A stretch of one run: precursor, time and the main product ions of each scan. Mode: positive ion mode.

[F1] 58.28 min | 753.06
157.122 = 0.410
175.133 = 1.000
176.136 = 0.116
184.073 = 0.136
227.200 = 0.673
228.204 = 0.130
233.175 = 0.514
291.217 = 0.113
411.361 = 0.265
412.365 = 0.104

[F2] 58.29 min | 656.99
149.023 = 0.141
157.122 = 0.385
159.138 = 0.091
175.133 = 1.000
176.136 = 0.103
227.201 = 0.228
233.175 = 0.424
291.216 = 0.102
563.376 = 0.085
621.416 = 0.082

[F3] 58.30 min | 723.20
157.122 = 0.446
175.133 = 1.000
184.073 = 0.670
227.201 = 0.180
233.175 = 0.472
297.257 = 0.182
312.326 = 0.722
411.362 = 0.265
472.401 = 0.176
495.266 = 0.200

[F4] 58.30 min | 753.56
157.122 = 0.429
175.133 = 1.000
227.200 = 0.686
228.204 = 0.124
233.175 = 0.503
291.215 = 0.123
411.361 = 0.268
447.295 = 0.137
505.335 = 0.152
679.457 = 0.120

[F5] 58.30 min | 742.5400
175.133 = 0.539
184.073 = 0.280
223.064 = 0.240
225.043 = 0.275
233.174 = 0.241
239.095 = 0.267
299.061 = 1.000
300.061 = 0.322
344.976 = 0.265
359.028 = 0.388

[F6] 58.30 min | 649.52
135.117 = 0.565
157.122 = 0.232
175.133 = 0.546
177.164 = 0.267
233.174 = 0.243
259.242 = 0.917
361.274 = 0.231
363.289 = 0.414
391.284 = 0.603
649.519 = 1.000

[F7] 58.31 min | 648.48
135.117 = 0.616
157.122 = 0.141
175.133 = 0.286
177.164 = 0.244
259.242 = 1.000
260.246 = 0.172
361.273 = 0.289
363.289 = 0.384
389.268 = 0.244
391.284 = 0.650

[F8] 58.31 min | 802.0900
167.034 = 0.171
168.037 = 0.039
184.073 = 0.266
301.141 = 0.189
329.320 = 0.058
347.331 = 0.033
411.362 = 1.000
412.365 = 0.037
413.266 = 0.684
414.269 = 0.083

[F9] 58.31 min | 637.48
149.023 = 0.309
157.122 = 0.453
171.102 = 0.094
175.133 = 1.000
176.136 = 0.115
233.175 = 0.450
291.216 = 0.101
311.294 = 0.120
327.078 = 0.274
453.218 = 0.182

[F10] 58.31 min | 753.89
157.122 = 0.379
159.138 = 0.098
175.133 = 1.000
176.135 = 0.105
227.200 = 0.645
228.203 = 0.098
233.174 = 0.488
291.216 = 0.131
411.362 = 0.230
447.290 = 0.102

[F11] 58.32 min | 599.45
149.023 = 0.332
157.122 = 0.493
175.133 = 1.000
233.175 = 0.386
278.284 = 0.160
296.295 = 0.164
313.273 = 0.824
314.276 = 0.174
327.289 = 0.522
565.518 = 0.190

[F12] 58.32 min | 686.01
149.023 = 0.411
175.133 = 0.294
177.164 = 0.888
189.164 = 0.359
259.242 = 0.891
260.245 = 0.292
261.258 = 0.319
361.273 = 0.335
363.289 = 1.000
364.292 = 0.290

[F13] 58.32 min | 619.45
133.086 = 0.075
149.024 = 0.129
157.122 = 0.431
159.138 = 0.087
175.133 = 1.000
176.137 = 0.107
227.200 = 0.191
233.174 = 0.411
291.216 = 0.088
456.324 = 0.096

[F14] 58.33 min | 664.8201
175.133 = 0.229
177.164 = 0.383
189.164 = 0.182
259.242 = 0.899
361.273 = 0.453
363.289 = 1.000
439.203 = 0.209
495.265 = 0.476
496.269 = 0.192
649.518 = 0.162

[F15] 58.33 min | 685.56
149.023 = 0.464
175.133 = 0.307
177.164 = 0.871
189.164 = 0.382
259.242 = 0.938
260.245 = 0.276
261.258 = 0.295
361.273 = 0.356
363.289 = 1.000
364.292 = 0.309

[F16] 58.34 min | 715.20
149.023 = 0.067
157.122 = 0.069
175.133 = 0.159
227.200 = 0.064
233.175 = 0.083
474.415 = 1.000
475.418 = 0.600
476.421 = 0.136
712.644 = 0.353
713.648 = 0.395

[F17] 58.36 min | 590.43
175.133 = 1.000
233.175 = 0.419
290.284 = 0.157
291.217 = 0.137
310.311 = 0.158
313.274 = 0.182
314.276 = 0.207
411.362 = 0.135
413.266 = 0.288
553.509 = 0.195

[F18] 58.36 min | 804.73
184.073 = 0.782
301.141 = 0.229
302.144 = 0.039
329.319 = 0.054
411.362 = 1.000
412.365 = 0.379
413.266 = 0.706
413.359 = 0.071
414.269 = 0.240
415.273 = 0.042

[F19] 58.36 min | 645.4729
135.117 = 0.562
157.122 = 0.415
175.133 = 0.974
177.164 = 0.334
227.200 = 0.264
233.175 = 0.378
259.242 = 1.000
269.226 = 0.261
361.273 = 0.565
389.268 = 0.727

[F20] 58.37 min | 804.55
184.073 = 0.782
189.016 = 0.041
301.141 = 0.224
302.144 = 0.045
329.320 = 0.054
411.362 = 1.000
412.365 = 0.346
413.266 = 0.782
413.368 = 0.060
414.269 = 0.247

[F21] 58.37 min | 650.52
135.117 = 0.699
157.122 = 0.326
175.133 = 0.770
233.175 = 0.341
259.242 = 0.941
260.245 = 0.314
363.289 = 0.547
391.284 = 1.000
392.287 = 0.308
650.522 = 0.810

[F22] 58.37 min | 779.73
167.034 = 0.099
175.133 = 0.087
184.073 = 0.133
227.200 = 0.066
233.174 = 0.047
257.247 = 0.108
411.362 = 1.000
412.365 = 0.350
413.266 = 0.051
413.369 = 0.044

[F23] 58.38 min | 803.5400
184.073 = 0.141
189.016 = 0.037
301.141 = 0.229
302.144 = 0.039
329.320 = 0.065
393.351 = 0.034
411.362 = 1.000
412.365 = 0.331
413.266 = 0.808
414.269 = 0.218

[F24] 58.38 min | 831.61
175.133 = 0.332
184.073 = 1.000
233.175 = 0.146
283.263 = 0.390
284.266 = 0.117
309.279 = 0.340
310.282 = 0.097
411.362 = 0.470
412.366 = 0.134
413.267 = 0.104

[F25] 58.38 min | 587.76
123.117 = 0.073
157.122 = 0.130
175.133 = 0.298
233.174 = 0.084
313.273 = 1.000
314.277 = 0.282
413.266 = 0.070
529.296 = 0.064
551.503 = 0.377
552.507 = 0.161

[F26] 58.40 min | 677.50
149.023 = 0.216
157.122 = 0.451
175.133 = 1.000
176.136 = 0.107
233.175 = 0.414
284.295 = 0.089
439.149 = 0.101
447.292 = 0.093
563.377 = 0.092
621.416 = 0.096

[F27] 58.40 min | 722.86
157.122 = 0.432
175.133 = 1.000
184.073 = 0.947
233.175 = 0.467
297.258 = 0.205
312.326 = 0.730
313.329 = 0.178
411.362 = 0.222
472.400 = 0.225
495.266 = 0.222

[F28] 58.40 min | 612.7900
149.023 = 0.248
157.122 = 0.433
175.133 = 1.000
227.201 = 0.428
233.174 = 0.446
277.086 = 0.122
285.009 = 0.246
299.061 = 0.172
355.070 = 0.243
356.070 = 0.132

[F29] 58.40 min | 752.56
157.122 = 0.388
175.133 = 1.000
184.073 = 0.721
185.077 = 0.159
227.200 = 0.867
233.174 = 0.479
340.357 = 0.191
411.362 = 0.458
412.365 = 0.159
413.267 = 0.162

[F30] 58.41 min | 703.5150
149.023 = 0.412
157.122 = 0.340
175.133 = 0.911
233.175 = 0.380
312.326 = 0.785
313.329 = 0.164
479.179 = 0.291
535.243 = 1.000
536.246 = 0.439
621.418 = 0.130

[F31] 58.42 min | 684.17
175.133 = 0.200
177.164 = 0.816
189.164 = 0.323
259.242 = 1.000
260.245 = 0.228
261.257 = 0.292
361.273 = 0.418
363.289 = 0.925
364.292 = 0.226
649.518 = 0.168

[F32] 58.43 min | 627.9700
175.133 = 1.000
176.136 = 0.089
227.200 = 0.974
228.204 = 0.179
233.175 = 0.466
291.216 = 0.096
355.070 = 0.100
367.268 = 0.102
528.300 = 0.105
529.297 = 0.462

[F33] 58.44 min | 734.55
157.122 = 0.099
167.034 = 0.030
168.078 = 0.041
174.992 = 0.063
175.133 = 0.234
184.073 = 1.000
185.077 = 0.057
227.201 = 0.104
233.175 = 0.103
251.000 = 0.033

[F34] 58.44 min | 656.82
149.023 = 0.097
157.122 = 0.401
159.138 = 0.095
173.117 = 0.071
175.133 = 1.000
176.136 = 0.094
227.201 = 0.179
233.175 = 0.427
251.185 = 0.070
291.217 = 0.093

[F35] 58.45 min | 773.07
175.133 = 0.133
184.073 = 1.000
191.143 = 0.441
192.146 = 0.084
233.175 = 0.068
383.086 = 0.114
509.227 = 0.144
510.230 = 0.062
594.581 = 0.072
659.332 = 0.068

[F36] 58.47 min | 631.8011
149.023 = 0.495
157.122 = 0.401
175.133 = 1.000
233.175 = 0.376
279.101 = 0.183
283.205 = 0.314
313.274 = 0.141
528.301 = 0.118
529.299 = 0.630
530.300 = 0.285

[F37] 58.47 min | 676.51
149.023 = 0.211
157.122 = 0.436
159.138 = 0.092
175.133 = 1.000
176.136 = 0.120
233.175 = 0.473
284.294 = 0.139
291.217 = 0.100
439.150 = 0.131
621.418 = 0.095

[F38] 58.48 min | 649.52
135.117 = 0.426
157.122 = 0.182
175.133 = 0.416
177.164 = 0.211
233.174 = 0.186
259.242 = 0.725
363.289 = 0.404
391.284 = 0.600
392.287 = 0.158
649.518 = 1.000

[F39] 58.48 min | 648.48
135.117 = 0.646
157.122 = 0.190
175.133 = 0.423
177.164 = 0.234
233.174 = 0.169
259.242 = 0.998
260.245 = 0.155
363.289 = 0.577
391.284 = 1.000
392.287 = 0.207

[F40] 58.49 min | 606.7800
133.086 = 0.144
149.024 = 0.153
157.122 = 0.443
175.133 = 1.000
176.137 = 0.117
233.174 = 0.381
278.284 = 0.153
290.284 = 0.329
294.279 = 0.405
325.272 = 0.127

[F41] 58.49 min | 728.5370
157.122 = 0.362
167.034 = 0.199
168.078 = 0.178
175.133 = 1.000
176.136 = 0.099
233.175 = 0.524
291.217 = 0.140
340.357 = 0.103
474.417 = 0.182
726.659 = 0.104

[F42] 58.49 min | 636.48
149.023 = 0.286
157.122 = 0.427
159.138 = 0.106
175.133 = 1.000
176.136 = 0.100
227.200 = 0.087
233.174 = 0.450
291.214 = 0.098
327.078 = 0.209
453.218 = 0.175

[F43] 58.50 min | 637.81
149.023 = 0.404
157.122 = 0.448
159.138 = 0.099
171.102 = 0.128
175.133 = 1.000
233.175 = 0.465
234.178 = 0.090
291.216 = 0.114
327.077 = 0.114
621.415 = 0.088

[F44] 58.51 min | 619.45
149.023 = 0.138
157.122 = 0.489
175.133 = 1.000
176.136 = 0.123
227.200 = 0.191
233.174 = 0.419
389.251 = 0.086
447.293 = 0.087
505.334 = 0.090
563.378 = 0.089

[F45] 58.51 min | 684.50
175.133 = 0.205
177.164 = 0.804
189.164 = 0.320
259.242 = 0.987
260.245 = 0.220
261.257 = 0.315
361.273 = 0.409
363.289 = 1.000
364.292 = 0.243
649.518 = 0.177

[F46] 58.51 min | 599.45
149.023 = 0.362
157.122 = 0.476
175.133 = 1.000
233.175 = 0.439
313.273 = 0.540
314.276 = 0.138
325.274 = 0.141
327.289 = 0.342
563.501 = 0.142
565.517 = 0.127

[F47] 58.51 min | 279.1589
57.071 = 0.141
71.086 = 0.026
81.001 = 0.022
109.032 = 0.021
118.943 = 0.121
136.953 = 0.092
149.023 = 1.000
150.027 = 0.095
160.989 = 0.105
179.000 = 0.221

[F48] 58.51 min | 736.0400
157.122 = 0.130
174.992 = 0.106
175.133 = 0.328
184.073 = 1.000
185.077 = 0.072
227.200 = 0.185
233.174 = 0.142
255.232 = 0.062
257.247 = 0.325
411.362 = 0.060

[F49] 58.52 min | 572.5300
123.117 = 0.188
157.122 = 0.159
175.133 = 0.318
233.175 = 0.130
299.258 = 1.000
300.261 = 0.233
313.273 = 0.997
314.277 = 0.279
537.488 = 0.726
538.491 = 0.311

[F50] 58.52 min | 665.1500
175.133 = 0.172
177.164 = 0.305
189.164 = 0.124
259.242 = 0.667
361.273 = 0.264
363.289 = 1.000
439.203 = 0.169
495.265 = 0.408
496.269 = 0.185
649.519 = 0.176

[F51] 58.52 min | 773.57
175.133 = 0.168
184.073 = 1.000
185.077 = 0.052
191.143 = 0.339
192.146 = 0.065
233.174 = 0.075
313.273 = 0.069
383.086 = 0.091
509.228 = 0.112
594.581 = 0.067

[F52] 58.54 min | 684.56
175.133 = 0.203
177.164 = 0.829
189.164 = 0.338
259.242 = 0.959
260.245 = 0.224
261.257 = 0.326
361.273 = 0.356
363.289 = 1.000
364.292 = 0.246
649.517 = 0.169

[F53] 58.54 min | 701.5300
149.023 = 0.668
157.122 = 0.355
175.133 = 0.905
227.200 = 0.235
233.174 = 0.411
312.326 = 0.681
474.416 = 0.344
475.418 = 0.424
535.243 = 1.000
699.632 = 0.375

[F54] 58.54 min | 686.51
149.023 = 0.314
175.133 = 0.224
177.164 = 0.731
189.164 = 0.286
259.242 = 0.817
260.245 = 0.256
261.257 = 0.370
361.273 = 0.293
363.289 = 1.000
364.292 = 0.318

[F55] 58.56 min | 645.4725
135.117 = 0.263
149.024 = 0.168
157.122 = 0.476
175.133 = 1.000
177.164 = 0.219
227.200 = 0.295
233.174 = 0.399
259.242 = 0.454
361.273 = 0.266
389.269 = 0.277

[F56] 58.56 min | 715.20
149.023 = 0.251
157.122 = 0.235
175.133 = 0.583
227.200 = 0.224
233.175 = 0.286
474.415 = 1.000
475.419 = 0.587
476.421 = 0.135
712.644 = 0.365
713.647 = 0.403

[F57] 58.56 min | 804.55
175.133 = 0.063
184.073 = 0.599
189.016 = 0.053
301.140 = 0.304
302.144 = 0.059
411.362 = 0.669
412.365 = 0.258
413.265 = 1.000
414.269 = 0.328
415.273 = 0.051

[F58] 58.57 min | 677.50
149.023 = 0.159
157.122 = 0.377
159.138 = 0.060
175.133 = 1.000
176.136 = 0.111
233.175 = 0.488
234.177 = 0.060
447.291 = 0.106
505.333 = 0.106
621.414 = 0.094

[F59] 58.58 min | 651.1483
135.117 = 0.506
157.122 = 0.259
175.133 = 0.674
233.174 = 0.285
259.242 = 0.601
260.246 = 0.188
363.289 = 0.482
391.284 = 0.756
392.288 = 0.274
649.518 = 1.000

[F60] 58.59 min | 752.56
157.122 = 0.397
175.133 = 1.000
184.073 = 0.459
185.077 = 0.127
227.200 = 0.739
228.204 = 0.109
233.174 = 0.517
257.247 = 0.764
291.216 = 0.120
411.361 = 0.197

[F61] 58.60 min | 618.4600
149.023 = 0.130
157.122 = 0.455
159.138 = 0.078
175.133 = 1.000
176.136 = 0.115
227.200 = 0.131
233.174 = 0.375
291.215 = 0.090
455.320 = 0.105
563.375 = 0.080

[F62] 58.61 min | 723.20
157.122 = 0.383
159.138 = 0.119
175.133 = 1.000
184.073 = 0.495
227.200 = 0.132
233.174 = 0.441
297.256 = 0.120
312.325 = 0.389
472.398 = 0.193
495.265 = 0.180

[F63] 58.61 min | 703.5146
149.023 = 0.377
157.122 = 0.340
175.133 = 1.000
233.174 = 0.461
312.326 = 0.796
313.329 = 0.202
371.278 = 0.156
479.179 = 0.195
535.243 = 0.726
536.246 = 0.299

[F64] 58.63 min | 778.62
167.034 = 0.054
175.133 = 0.025
184.073 = 0.140
227.200 = 0.025
243.174 = 0.025
257.247 = 0.115
273.257 = 0.031
393.352 = 0.035
411.362 = 1.000
412.365 = 0.231

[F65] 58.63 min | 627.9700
149.023 = 1.000
150.027 = 0.073
157.122 = 0.316
167.034 = 0.146
175.133 = 0.777
176.136 = 0.076
227.200 = 0.792
228.204 = 0.114
233.175 = 0.239
529.299 = 0.206

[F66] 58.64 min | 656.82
149.023 = 0.082
157.122 = 0.419
159.138 = 0.077
175.133 = 1.000
176.136 = 0.088
227.200 = 0.221
233.175 = 0.508
291.216 = 0.095
505.335 = 0.088
621.419 = 0.090

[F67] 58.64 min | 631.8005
149.023 = 0.629
157.122 = 0.444
159.138 = 0.083
175.133 = 1.000
176.136 = 0.085
233.175 = 0.423
413.266 = 0.084
528.300 = 0.092
529.298 = 0.331
530.301 = 0.130

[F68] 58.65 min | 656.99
157.122 = 0.412
175.133 = 1.000
176.136 = 0.106
227.200 = 0.216
233.175 = 0.517
291.217 = 0.117
309.227 = 0.078
505.334 = 0.083
543.395 = 0.077
563.377 = 0.086

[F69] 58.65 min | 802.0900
167.034 = 0.177
168.037 = 0.041
171.005 = 0.041
175.133 = 0.045
184.073 = 0.154
189.016 = 0.042
301.141 = 0.279
411.362 = 0.215
413.266 = 1.000
414.269 = 0.118

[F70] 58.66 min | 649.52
135.117 = 0.410
157.122 = 0.189
175.133 = 0.334
177.164 = 0.187
233.175 = 0.152
259.242 = 0.636
363.289 = 0.429
391.284 = 0.634
392.286 = 0.148
649.519 = 1.000

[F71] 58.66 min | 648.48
135.117 = 0.510
175.133 = 0.309
177.164 = 0.201
259.242 = 0.925
260.245 = 0.123
261.257 = 0.164
363.289 = 0.560
364.293 = 0.119
391.284 = 1.000
392.287 = 0.181

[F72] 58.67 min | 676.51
149.024 = 0.144
157.122 = 0.434
159.138 = 0.081
175.133 = 1.000
176.136 = 0.090
233.175 = 0.420
284.294 = 0.080
285.242 = 0.095
291.214 = 0.089
309.227 = 0.067

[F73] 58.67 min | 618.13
149.023 = 0.140
157.122 = 0.446
159.138 = 0.077
173.117 = 0.066
175.133 = 1.000
176.136 = 0.097
227.201 = 0.117
233.174 = 0.429
291.215 = 0.101
455.320 = 0.070

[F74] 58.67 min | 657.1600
149.023 = 0.094
157.122 = 0.425
159.138 = 0.111
175.133 = 1.000
176.136 = 0.107
227.200 = 0.198
233.175 = 0.436
291.216 = 0.086
447.293 = 0.079
621.419 = 0.079

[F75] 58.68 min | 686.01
149.023 = 0.314
175.133 = 0.240
177.164 = 0.714
189.164 = 0.280
259.242 = 0.833
260.245 = 0.227
261.258 = 0.404
361.273 = 0.273
363.289 = 1.000
364.292 = 0.304

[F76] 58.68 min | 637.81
149.023 = 0.344
157.122 = 0.403
171.102 = 0.095
175.133 = 1.000
176.136 = 0.110
233.175 = 0.486
291.217 = 0.111
447.294 = 0.103
505.334 = 0.092
621.417 = 0.104

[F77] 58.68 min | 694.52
149.023 = 0.524
157.086 = 0.179
157.122 = 0.384
175.133 = 1.000
227.200 = 0.110
233.175 = 0.485
268.099 = 0.096
284.295 = 0.214
291.216 = 0.124
692.525 = 0.107

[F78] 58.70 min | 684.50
175.133 = 0.192
177.164 = 0.757
189.164 = 0.290
259.242 = 0.931
260.245 = 0.200
261.258 = 0.361
361.274 = 0.312
363.289 = 1.000
364.292 = 0.236
649.519 = 0.167

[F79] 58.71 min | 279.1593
57.071 = 0.151
71.086 = 0.026
81.001 = 0.026
109.032 = 0.025
118.943 = 0.122
136.953 = 0.089
149.023 = 1.000
150.027 = 0.096
160.990 = 0.106
179.000 = 0.215

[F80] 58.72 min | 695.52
149.023 = 0.654
157.086 = 0.202
157.122 = 0.450
175.133 = 1.000
227.200 = 0.138
233.175 = 0.496
284.295 = 0.225
447.292 = 0.141
505.335 = 0.126
621.417 = 0.161

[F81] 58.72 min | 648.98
135.117 = 0.566
157.122 = 0.279
175.133 = 0.634
177.164 = 0.244
233.175 = 0.214
259.242 = 0.917
261.258 = 0.212
363.289 = 0.544
391.284 = 1.000
392.288 = 0.234

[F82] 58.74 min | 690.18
149.023 = 0.419
157.122 = 0.356
159.138 = 0.092
175.133 = 1.000
176.136 = 0.096
227.201 = 0.276
233.175 = 0.435
291.215 = 0.098
363.289 = 0.141
364.292 = 0.093

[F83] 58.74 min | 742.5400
157.122 = 0.464
168.078 = 0.192
175.133 = 1.000
184.073 = 0.286
233.175 = 0.463
239.095 = 0.195
299.061 = 0.695
300.062 = 0.224
359.028 = 0.369
413.265 = 0.226

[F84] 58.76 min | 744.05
233.175 = 1.000
291.216 = 0.217
299.062 = 0.653
300.062 = 0.291
341.307 = 0.199
355.070 = 0.228
359.028 = 0.336
360.031 = 0.197
413.266 = 0.431
603.535 = 0.222

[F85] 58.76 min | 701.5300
149.023 = 0.543
157.122 = 0.314
175.133 = 1.000
227.200 = 0.174
233.175 = 0.459
291.216 = 0.120
312.326 = 0.597
371.279 = 0.349
372.281 = 0.111
535.243 = 0.182

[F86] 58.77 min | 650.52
135.117 = 0.630
157.122 = 0.340
175.133 = 0.933
233.175 = 0.297
259.242 = 0.954
260.245 = 0.293
363.289 = 0.548
391.284 = 1.000
392.287 = 0.302
650.522 = 0.806

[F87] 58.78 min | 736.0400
157.122 = 0.118
167.034 = 0.061
174.992 = 0.127
175.133 = 0.317
184.073 = 1.000
185.077 = 0.069
227.201 = 0.132
233.175 = 0.150
255.232 = 0.057
257.247 = 0.274

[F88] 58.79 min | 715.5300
149.023 = 0.478
157.122 = 0.421
175.133 = 1.000
227.200 = 0.405
233.175 = 0.508
460.400 = 0.298
461.403 = 0.356
474.416 = 0.246
475.419 = 0.346
713.647 = 0.484

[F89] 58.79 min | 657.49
149.023 = 0.105
157.122 = 0.419
175.133 = 1.000
176.137 = 0.109
227.200 = 0.216
233.175 = 0.398
447.293 = 0.130
505.334 = 0.133
563.376 = 0.121
621.417 = 0.130

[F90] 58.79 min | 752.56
157.122 = 0.400
175.133 = 1.000
176.136 = 0.114
184.073 = 0.399
185.077 = 0.100
227.200 = 0.697
233.174 = 0.533
257.247 = 0.430
291.216 = 0.148
343.331 = 0.118

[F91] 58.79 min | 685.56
149.023 = 0.279
175.133 = 0.191
177.164 = 0.634
189.164 = 0.260
259.242 = 0.754
260.245 = 0.214
261.257 = 0.379
361.273 = 0.268
363.289 = 1.000
364.292 = 0.290

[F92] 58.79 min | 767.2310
167.034 = 0.406
175.133 = 1.000
177.164 = 0.154
184.073 = 0.217
185.081 = 0.287
199.169 = 0.124
227.200 = 0.183
233.175 = 0.474
341.305 = 0.133
411.362 = 0.262

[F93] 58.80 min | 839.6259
117.091 = 0.362
149.023 = 0.185
157.122 = 0.130
175.133 = 0.248
184.073 = 0.057
227.200 = 0.231
233.174 = 0.085
411.362 = 1.000
412.365 = 0.343
413.369 = 0.057

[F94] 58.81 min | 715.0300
149.023 = 0.400
157.122 = 0.386
175.133 = 1.000
227.200 = 0.339
233.175 = 0.469
460.399 = 0.763
461.403 = 0.326
474.416 = 0.629
475.420 = 0.283
712.644 = 0.467

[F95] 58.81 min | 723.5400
157.122 = 0.415
159.138 = 0.133
175.133 = 1.000
184.073 = 0.311
227.201 = 0.170
233.174 = 0.525
312.325 = 0.171
460.401 = 0.219
472.399 = 0.131
495.265 = 0.159

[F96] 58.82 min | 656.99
149.023 = 0.104
157.122 = 0.448
159.138 = 0.099
175.133 = 1.000
176.136 = 0.096
227.200 = 0.211
233.175 = 0.449
291.216 = 0.099
309.227 = 0.072
505.333 = 0.071

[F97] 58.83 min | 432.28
90.064 = 0.073
95.086 = 0.042
98.985 = 0.171
117.091 = 0.066
119.086 = 0.047
133.086 = 1.000
134.089 = 0.087
149.023 = 0.365
177.112 = 0.177
413.368 = 0.120

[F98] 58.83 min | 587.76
123.117 = 0.129
157.122 = 0.092
175.133 = 0.245
233.175 = 0.086
299.257 = 0.099
313.273 = 1.000
314.277 = 0.266
551.504 = 0.743
552.507 = 0.341
553.510 = 0.087

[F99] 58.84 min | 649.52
135.117 = 0.367
157.122 = 0.189
175.133 = 0.502
177.164 = 0.176
233.174 = 0.164
259.242 = 0.638
363.289 = 0.392
391.284 = 0.642
392.288 = 0.165
649.520 = 1.000

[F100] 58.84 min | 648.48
135.117 = 0.512
157.123 = 0.235
175.133 = 0.639
177.164 = 0.251
233.175 = 0.270
259.242 = 0.954
261.257 = 0.217
363.289 = 0.718
391.283 = 1.000
392.287 = 0.211

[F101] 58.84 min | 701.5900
149.023 = 0.524
157.122 = 0.371
171.065 = 0.113
175.133 = 1.000
227.200 = 0.216
233.175 = 0.481
312.326 = 0.684
371.279 = 0.440
461.402 = 0.110
535.243 = 0.106

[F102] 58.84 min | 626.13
149.023 = 1.000
150.027 = 0.108
157.122 = 0.446
159.138 = 0.086
167.034 = 0.130
175.133 = 0.961
176.136 = 0.092
227.200 = 0.541
233.174 = 0.361
291.216 = 0.084

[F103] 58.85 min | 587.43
123.117 = 0.141
137.133 = 0.084
157.122 = 0.100
175.133 = 0.211
233.174 = 0.084
299.258 = 0.111
313.273 = 1.000
314.277 = 0.230
551.503 = 0.842
552.506 = 0.345

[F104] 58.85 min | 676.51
149.023 = 0.190
157.122 = 0.435
159.138 = 0.100
175.133 = 1.000
176.136 = 0.094
233.175 = 0.379
285.243 = 0.113
563.374 = 0.072
565.342 = 0.098
621.420 = 0.103

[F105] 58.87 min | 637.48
149.023 = 0.295
157.122 = 0.461
159.138 = 0.100
161.096 = 0.107
175.133 = 1.000
176.136 = 0.110
233.175 = 0.447
291.216 = 0.117
447.293 = 0.091
563.378 = 0.105

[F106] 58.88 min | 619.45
149.023 = 0.169
157.122 = 0.426
159.138 = 0.114
175.133 = 1.000
176.136 = 0.092
227.200 = 0.212
233.174 = 0.397
383.086 = 0.081
447.291 = 0.088
563.374 = 0.087

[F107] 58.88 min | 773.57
175.133 = 0.184
184.073 = 1.000
185.077 = 0.044
191.143 = 0.100
233.175 = 0.084
383.087 = 0.030
383.203 = 0.044
413.265 = 0.083
414.271 = 0.032
509.227 = 0.027

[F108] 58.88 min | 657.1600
149.023 = 0.100
157.122 = 0.413
159.138 = 0.089
175.133 = 1.000
176.136 = 0.092
227.200 = 0.217
233.174 = 0.466
291.217 = 0.087
505.335 = 0.086
621.420 = 0.085

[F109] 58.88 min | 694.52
149.023 = 0.597
157.086 = 0.260
157.122 = 0.330
175.133 = 1.000
227.201 = 0.163
233.175 = 0.471
361.273 = 0.116
363.289 = 0.101
413.267 = 0.193
692.529 = 0.252

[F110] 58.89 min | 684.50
177.164 = 0.616
189.164 = 0.234
205.195 = 0.166
259.242 = 0.870
260.245 = 0.165
261.258 = 0.359
361.273 = 0.293
363.289 = 1.000
364.292 = 0.216
649.520 = 0.168

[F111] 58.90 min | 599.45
157.122 = 0.211
175.133 = 0.413
233.174 = 0.174
313.273 = 1.000
314.277 = 0.221
325.273 = 0.452
327.289 = 0.522
563.503 = 0.253
565.519 = 0.743
566.523 = 0.302

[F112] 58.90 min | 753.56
157.122 = 0.400
175.133 = 1.000
184.073 = 0.106
227.200 = 0.696
228.204 = 0.127
233.175 = 0.452
257.247 = 0.498
343.331 = 0.188
447.292 = 0.121
505.334 = 0.104

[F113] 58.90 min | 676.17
149.023 = 0.182
157.122 = 0.404
159.138 = 0.077
175.133 = 1.000
176.136 = 0.088
233.175 = 0.437
234.178 = 0.077
291.214 = 0.114
565.345 = 0.076
621.416 = 0.078

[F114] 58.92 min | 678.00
149.024 = 0.142
157.122 = 0.257
175.133 = 0.639
176.136 = 0.078
233.175 = 0.292
285.241 = 0.070
439.204 = 0.159
495.265 = 1.000
551.329 = 0.529
607.389 = 0.148

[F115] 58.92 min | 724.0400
157.122 = 0.473
175.133 = 1.000
176.136 = 0.131
184.073 = 0.132
199.169 = 0.134
227.200 = 0.154
233.174 = 0.521
460.400 = 0.388
472.400 = 0.215
495.264 = 0.209

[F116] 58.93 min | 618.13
133.086 = 0.069
149.023 = 0.081
157.122 = 0.395
159.138 = 0.100
175.133 = 1.000
176.136 = 0.079
227.201 = 0.097
233.174 = 0.349
291.216 = 0.068
367.269 = 0.070

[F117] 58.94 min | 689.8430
149.023 = 0.350
157.122 = 0.379
159.138 = 0.098
175.133 = 1.000
176.136 = 0.111
227.200 = 0.339
233.175 = 0.442
363.289 = 0.165
364.293 = 0.127
413.267 = 0.102

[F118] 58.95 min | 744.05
233.174 = 1.000
299.061 = 0.669
300.062 = 0.322
355.070 = 0.280
359.028 = 0.398
360.028 = 0.273
413.267 = 0.558
414.267 = 0.263
564.573 = 0.317
603.532 = 0.246

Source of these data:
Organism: Theonella swinhoei
Mass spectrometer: Q Exactive
Material: whole sponge
Strain: yellow chemotype
Project: Theonella swinhoei (yellow chemotype) and Entotheonella enriched cell fractions
